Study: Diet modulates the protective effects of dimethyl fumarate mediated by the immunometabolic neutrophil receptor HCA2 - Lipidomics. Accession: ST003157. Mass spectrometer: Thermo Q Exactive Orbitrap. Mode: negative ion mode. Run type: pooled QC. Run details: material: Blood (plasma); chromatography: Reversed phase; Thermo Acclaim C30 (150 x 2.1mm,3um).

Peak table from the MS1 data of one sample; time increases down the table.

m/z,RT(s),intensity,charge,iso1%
1591.239,772,1.3e5,1,110
1659.228,772,1.1e5,1,109
438.098,772,1.1e5,-,-
1144.240,772,1.0e5,2,114
1673.208,772,1.0e5,-,-
1054.564,772,7.9e4,-,-
986.577,772,7.6e4,-,-
361.164,775,5.7e5,1,18
1540.168,775,4.7e5,1,77
1647.230,775,4.1e5,1,61
820.550,775,3.6e5,1,53
832.715,775,3.2e5,-,-
794.571,775,3.0e5,1,59
894.620,775,2.9e5,1,67
1514.152,775,2.6e5,1,54
1715.219,775,2.1e5,1,66
1773.175,775,1.8e5,1,68
1030.555,775,1.5e5,1,81
1705.193,775,1.5e5,1,101
2450.790,775,1.5e5,-,-
1617.253,775,1.3e5,-,-
840.574,775,1.3e5,-,-
2626.770,775,1.2e5,-,-
746.514,775,1.1e5,-,-
2519.796,775,9.8e4,-,-
1728.234,775,9.5e4,-,-
1886.144,775,8.9e4,1,85
984.561,775,7.3e4,-,-
609.342,775,6.4e4,-,-
2431.865,778,5.8e5,1,65
914.613,778,5.7e5,1,57
876.635,778,5.3e5,1,51
971.664,778,5.3e5,1,66
2611.768,778,4.4e5,1,152
849.596,778,4.0e5,1,71
778.578,778,4.0e5,1,44
2498.846,778,3.8e5,1,137
890.568,778,3.5e5,1,50
1702.221,778,2.6e5,1,78
773.533,778,2.5e5,1,73
